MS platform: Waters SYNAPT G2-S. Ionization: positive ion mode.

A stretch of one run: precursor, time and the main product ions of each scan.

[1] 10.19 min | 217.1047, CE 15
[217.106 -- 718; 201.071 -- 656; 196.827 -- 999; 178.135 -- 874; 177.043 -- 843; 174.128 -- 718; 174.104 -- 718; 171.107 -- 749; 171.078 -- 656; 171.037 -- 937]

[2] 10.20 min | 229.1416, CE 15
[214.119 -- 761; 186.097 -- 690; 174.130 -- 666; 172.086 -- 999; 167.069 -- 880; 148.092 -- 681; 147.107 -- 761; 133.101 -- 833; 132.081 -- 714; 106.068 -- 975]

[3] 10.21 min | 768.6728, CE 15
[746.639 -- 302; 686.184 -- 378; 675.730 -- 453; 579.529 -- 831; 496.406 -- 865; 495.411 -- 541; 467.370 -- 999; 329.180 -- 378; 165.120 -- 403; 107.086 -- 302]

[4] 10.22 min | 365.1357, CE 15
[333.319 -- 705; 327.392 -- 558; 324.992 -- 911; 310.226 -- 852; 273.264 -- 676; 255.146 -- 999; 250.168 -- 999; 241.142 -- 970; 229.811 -- 642; 184.887 -- 617]

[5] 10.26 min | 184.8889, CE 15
[176.068 -- 585; 172.100 -- 999; 172.086 -- 705; 159.092 -- 646; 156.079 -- 588; 148.084 -- 735; 117.057 -- 676; 117.048 -- 911; 106.921 -- 818; 105.070 -- 441]

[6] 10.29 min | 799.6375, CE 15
[799.642 -- 999; 797.682 -- 28; 757.626 -- 26; 748.553 -- 34; 708.684 -- 27; 657.591 -- 27; 522.341 -- 29; 447.316 -- 43; 262.229 -- 26; 237.815 -- 30]

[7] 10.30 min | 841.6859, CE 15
[841.688 -- 999; 574.466 -- 289; 548.472 -- 254; 545.459 -- 277; 543.440 -- 176; 511.277 -- 218; 411.741 -- 214; 332.114 -- 180; 223.056 -- 214; 187.114 -- 365]

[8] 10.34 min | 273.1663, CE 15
[273.168 -- 999; 246.277 -- 96; 214.129 -- 72; 201.099 -- 84; 189.141 -- 66; 176.140 -- 81; 152.062 -- 75; 148.084 -- 114; 136.089 -- 66; 134.101 -- 108]

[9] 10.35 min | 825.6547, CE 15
[825.658 -- 999; 825.643 -- 294; 759.630 -- 58; 757.624 -- 113; 711.602 -- 66; 653.532 -- 74; 544.552 -- 61; 491.264 -- 60; 300.261 -- 75; 298.234 -- 65]

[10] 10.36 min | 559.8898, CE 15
[506.715 -- 666; 505.063 -- 641; 457.996 -- 794; 447.973 -- 923; 232.900 -- 999; 221.083 -- 769; 201.230 -- 794; 185.137 -- 538; 111.973 -- 820; 105.070 -- 717]

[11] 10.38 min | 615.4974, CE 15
[615.498 -- 999; 573.562 -- 318; 455.124 -- 318; 446.315 -- 263; 379.370 -- 302; 337.201 -- 302; 312.353 -- 565; 284.990 -- 302; 147.113 -- 256; 133.086 -- 310]

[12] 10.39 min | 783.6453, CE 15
[783.644 -- 999; 760.864 -- 71; 665.815 -- 73; 632.415 -- 73; 629.442 -- 87; 621.441 -- 85; 615.251 -- 71; 543.434 -- 73; 322.284 -- 64; 264.271 -- 67]

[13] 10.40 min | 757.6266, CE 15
[757.630 -- 999; 755.899 -- 77; 704.430 -- 62; 549.576 -- 54; 527.340 -- 75; 468.377 -- 41; 407.853 -- 40; 394.689 -- 50; 281.050 -- 47; 207.030 -- 48]

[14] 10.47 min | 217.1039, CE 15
[217.107 -- 999; 202.139 -- 651; 163.079 -- 651; 162.133 -- 767; 162.082 -- 604; 134.072 -- 837; 131.059 -- 743; 123.105 -- 674; 108.071 -- 651; 107.056 -- 627]

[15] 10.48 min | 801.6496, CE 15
[801.660 -- 999; 801.640 -- 394; 799.646 -- 129; 658.606 -- 93; 605.550 -- 116; 473.576 -- 88; 467.677 -- 129; 365.682 -- 101; 179.944 -- 91; 165.046 -- 118]

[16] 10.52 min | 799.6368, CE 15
[799.642 -- 999; 721.842 -- 36; 664.636 -- 34; 563.990 -- 42; 560.073 -- 35; 517.385 -- 31; 515.367 -- 47; 504.263 -- 39; 475.707 -- 34; 299.751 -- 31]

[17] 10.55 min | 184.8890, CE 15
[182.098 -- 666; 172.079 -- 407; 158.085 -- 999; 155.058 -- 296; 147.090 -- 259; 145.092 -- 389; 130.051 -- 351]

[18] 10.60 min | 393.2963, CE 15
[393.300 -- 999; 393.291 -- 391; 355.147 -- 270; 335.213 -- 257; 334.745 -- 244; 328.107 -- 270; 308.164 -- 261; 307.152 -- 219; 192.135 -- 261; 155.030 -- 219]

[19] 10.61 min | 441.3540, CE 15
[441.352 -- 999; 426.174 -- 169; 400.982 -- 232; 394.214 -- 215; 353.753 -- 215; 341.021 -- 244; 236.740 -- 134; 224.086 -- 157; 212.152 -- 157; 194.095 -- 174]

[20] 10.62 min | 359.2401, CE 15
[359.241 -- 999; 355.205 -- 36; 326.960 -- 52; 325.982 -- 65; 323.906 -- 52; 276.192 -- 67; 269.308 -- 42; 268.301 -- 52; 261.238 -- 91; 119.084 -- 58]

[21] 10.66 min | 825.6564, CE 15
[825.652 -- 999; 599.401 -- 50; 571.458 -- 63; 570.718 -- 82; 515.376 -- 47; 484.092 -- 45; 439.324 -- 45; 353.050 -- 50; 263.164 -- 45; 233.223 -- 44]

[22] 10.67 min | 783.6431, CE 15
[783.653 -- 625; 783.641 -- 999; 669.443 -- 76; 661.046 -- 96; 636.574 -- 129; 380.388 -- 140; 313.285 -- 76; 297.121 -- 145; 185.078 -- 96; 135.116 -- 109]

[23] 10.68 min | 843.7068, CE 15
[843.701 -- 999; 727.491 -- 108; 624.500 -- 133; 590.482 -- 111; 589.480 -- 385; 587.461 -- 157; 551.508 -- 209; 543.447 -- 92; 287.233 -- 106; 135.120 -- 111]

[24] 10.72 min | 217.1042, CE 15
[200.116 -- 589; 178.098 -- 743; 177.088 -- 589; 176.146 -- 584; 163.033 -- 509; 150.091 -- 663; 122.086 -- 999; 118.069 -- 641; 115.053 -- 743; 109.076 -- 692]

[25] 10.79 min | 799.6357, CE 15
[799.640 -- 999; 714.609 -- 34; 682.638 -- 28; 628.538 -- 30; 627.535 -- 31; 606.550 -- 52; 605.554 -- 27; 493.390 -- 29; 456.215 -- 51; 121.100 -- 42]

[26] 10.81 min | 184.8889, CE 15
[183.114 -- 555; 172.102 -- 999; 159.107 -- 518; 156.079 -- 518; 148.087 -- 814; 146.081 -- 777]

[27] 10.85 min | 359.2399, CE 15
[359.240 -- 999; 342.123 -- 59; 338.060 -- 57; 328.965 -- 83; 275.099 -- 47; 269.815 -- 122; 265.148 -- 88; 211.109 -- 53; 207.941 -- 51; 107.059 -- 59]

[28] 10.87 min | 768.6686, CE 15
[583.898 -- 269; 580.535 -- 435; 579.555 -- 275; 579.536 -- 505; 497.411 -- 403; 496.440 -- 269; 496.407 -- 589; 495.401 -- 990; 468.374 -- 436; 467.375 -- 999]

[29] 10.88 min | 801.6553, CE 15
[801.654 -- 999; 747.510 -- 113; 599.420 -- 122; 587.088 -- 91; 577.514 -- 110; 520.517 -- 89; 518.390 -- 98; 517.380 -- 110; 479.906 -- 115; 242.246 -- 87]

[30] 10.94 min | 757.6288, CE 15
[757.630 -- 999; 655.427 -- 46; 544.432 -- 42; 529.421 -- 47; 415.039 -- 58; 389.931 -- 55; 355.080 -- 57; 303.144 -- 40; 281.263 -- 42; 226.951 -- 42]

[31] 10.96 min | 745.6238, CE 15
[745.635 -- 999; 745.620 -- 425; 723.853 -- 136; 662.056 -- 170; 562.561 -- 119; 536.772 -- 122; 490.143 -- 204; 487.547 -- 177; 205.046 -- 109; 117.093 -- 153]

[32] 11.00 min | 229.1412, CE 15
[229.140 -- 999; 215.166 -- 309; 202.093 -- 367; 190.999 -- 500; 189.903 -- 323; 173.082 -- 543; 149.081 -- 514; 148.088 -- 661; 129.068 -- 374; 127.053 -- 338]

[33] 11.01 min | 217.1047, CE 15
[204.082 -- 471; 203.141 -- 999; 184.081 -- 405; 177.047 -- 565; 174.090 -- 603; 151.053 -- 377; 147.107 -- 452; 134.063 -- 735; 132.054 -- 415; 107.061 -- 446]

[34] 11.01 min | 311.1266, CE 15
[284.152 -- 500; 281.046 -- 460; 267.003 -- 480; 265.023 -- 460; 256.128 -- 579; 186.106 -- 539; 184.889 -- 480; 173.083 -- 440; 148.088 -- 999; 135.001 -- 656]

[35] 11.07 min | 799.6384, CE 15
[799.639 -- 999; 746.853 -- 23; 636.591 -- 21; 606.544 -- 25; 605.549 -- 20; 544.410 -- 20; 518.393 -- 25; 518.379 -- 22; 517.389 -- 30; 337.096 -- 21]

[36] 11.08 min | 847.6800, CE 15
[847.676 -- 999; 610.262 -- 82; 604.858 -- 62; 577.522 -- 82; 573.286 -- 111; 552.513 -- 56; 547.479 -- 57; 299.253 -- 53; 278.223 -- 85; 258.108 -- 50]

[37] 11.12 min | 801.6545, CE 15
[801.652 -- 999; 783.297 -- 68; 743.661 -- 112; 628.527 -- 89; 587.453 -- 72; 531.353 -- 87; 516.378 -- 87; 413.261 -- 87; 266.179 -- 74; 223.166 -- 66]

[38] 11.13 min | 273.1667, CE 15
[273.170 -- 329; 273.163 -- 999; 254.941 -- 180; 245.106 -- 180; 230.135 -- 217; 174.806 -- 217; 172.089 -- 239; 170.099 -- 255; 168.090 -- 209; 132.055 -- 187]

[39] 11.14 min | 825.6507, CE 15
[825.651 -- 999; 758.648 -- 62; 723.332 -- 51; 667.865 -- 50; 585.431 -- 67; 568.439 -- 62; 566.487 -- 47; 543.401 -- 55; 415.346 -- 51; 122.072 -- 60]

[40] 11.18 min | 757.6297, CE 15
[757.639 -- 336; 757.625 -- 999; 515.443 -- 86; 416.045 -- 67; 391.897 -- 70; 355.072 -- 70; 316.207 -- 74; 281.049 -- 72; 180.075 -- 98; 141.939 -- 75]

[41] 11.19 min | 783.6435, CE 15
[783.646 -- 999; 649.523 -- 37; 557.450 -- 38; 538.487 -- 39; 529.426 -- 64; 523.470 -- 34; 510.451 -- 30; 510.417 -- 31; 497.518 -- 31; 340.884 -- 48]

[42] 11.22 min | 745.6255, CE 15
[745.625 -- 999; 742.434 -- 82; 611.919 -- 94; 570.823 -- 77; 523.465 -- 124; 517.427 -- 91; 489.362 -- 84; 466.393 -- 74; 218.028 -- 103; 196.856 -- 74]

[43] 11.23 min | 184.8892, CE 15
[171.105 -- 200; 168.085 -- 188; 159.070 -- 176; 154.066 -- 423; 146.070 -- 352; 145.074 -- 635; 144.078 -- 364; 133.063 -- 294; 131.061 -- 999]

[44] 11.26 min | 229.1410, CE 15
[229.142 -- 999; 190.100 -- 333; 188.137 -- 290; 176.093 -- 365; 174.129 -- 580; 167.074 -- 398; 150.087 -- 483; 146.073 -- 462; 124.085 -- 551; 114.090 -- 462]

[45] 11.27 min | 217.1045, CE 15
[179.120 -- 428; 175.124 -- 874; 163.125 -- 410; 160.086 -- 405; 160.061 -- 478; 144.085 -- 446; 142.069 -- 999; 133.077 -- 553; 130.067 -- 500; 109.074 -- 642]

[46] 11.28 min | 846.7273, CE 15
[719.001 -- 368; 717.976 -- 584; 605.542 -- 490; 590.489 -- 999; 589.479 -- 820; 573.467 -- 368; 569.452 -- 791; 561.426 -- 613; 313.278 -- 942; 277.216 -- 462]

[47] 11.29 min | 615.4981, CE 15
[615.503 -- 999; 515.685 -- 734; 429.145 -- 336; 344.135 -- 360; 283.264 -- 348; 277.216 -- 957; 218.922 -- 659; 185.134 -- 460; 179.143 -- 298; 101.061 -- 385]

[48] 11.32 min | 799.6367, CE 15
[799.638 -- 999; 724.365 -- 40; 627.519 -- 32; 605.558 -- 47; 529.244 -- 36; 517.391 -- 37; 509.452 -- 41; 491.824 -- 46; 195.101 -- 74; 109.101 -- 42]

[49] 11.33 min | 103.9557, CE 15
[103.395 -- 999]

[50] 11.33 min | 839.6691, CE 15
[839.664 -- 999; 825.878 -- 157; 771.645 -- 372; 719.507 -- 175; 691.659 -- 153; 674.446 -- 175; 580.294 -- 164; 565.486 -- 153; 549.482 -- 219; 454.273 -- 190]

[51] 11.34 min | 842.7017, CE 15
[599.510 -- 309; 590.083 -- 257; 589.481 -- 999; 587.467 -- 468; 587.450 -- 250; 571.467 -- 245; 549.479 -- 292; 495.419 -- 222; 311.256 -- 385; 165.046 -- 628]

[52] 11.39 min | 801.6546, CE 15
[801.660 -- 999; 733.605 -- 201; 640.212 -- 206; 559.467 -- 206; 529.176 -- 243; 526.973 -- 423; 517.382 -- 216; 496.410 -- 216; 495.406 -- 312; 136.114 -- 275]

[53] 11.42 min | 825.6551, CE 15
[825.662 -- 999; 825.645 -- 636; 759.621 -- 72; 758.642 -- 105; 757.635 -- 86; 753.189 -- 97; 600.502 -- 116; 551.465 -- 102; 543.400 -- 89; 523.438 -- 71]

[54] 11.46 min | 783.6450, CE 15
[783.646 -- 999; 688.820 -- 59; 646.731 -- 54; 633.569 -- 64; 580.531 -- 59; 247.241 -- 68; 227.202 -- 175; 135.177 -- 57; 105.000 -- 56; 100.076 -- 62]

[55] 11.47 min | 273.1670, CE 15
[273.167 -- 999; 257.206 -- 255; 216.104 -- 398; 175.987 -- 235; 172.114 -- 248; 172.109 -- 286; 150.104 -- 214; 149.071 -- 285; 146.062 -- 235; 129.059 -- 438]

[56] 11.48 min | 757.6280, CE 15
[757.633 -- 999; 757.621 -- 452; 751.310 -- 65; 745.652 -- 65; 690.782 -- 69; 637.751 -- 61; 449.165 -- 128; 341.018 -- 124; 281.055 -- 218; 217.107 -- 65]

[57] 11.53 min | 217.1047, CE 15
[217.108 -- 999; 179.093 -- 514; 177.049 -- 483; 160.076 -- 323; 159.092 -- 294; 159.080 -- 705; 150.040 -- 411; 120.082 -- 382; 118.064 -- 220; 110.082 -- 235]

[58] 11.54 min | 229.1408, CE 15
[189.114 -- 356; 181.102 -- 188; 174.127 -- 198; 165.104 -- 247; 154.067 -- 366; 148.089 -- 999; 135.094 -- 218; 131.069 -- 386; 125.091 -- 247; 117.073 -- 237]

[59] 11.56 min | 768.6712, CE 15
[768.665 -- 288; 580.528 -- 265; 579.532 -- 475; 496.408 -- 464; 495.410 -- 413; 495.401 -- 556; 482.397 -- 246; 468.375 -- 293; 467.368 -- 999; 227.201 -- 232]

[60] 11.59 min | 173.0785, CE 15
[173.082 -- 712; 160.106 -- 680; 160.084 -- 905; 159.096 -- 468; 158.095 -- 468; 157.095 -- 653; 156.058 -- 999; 145.090 -- 500; 134.088 -- 468]
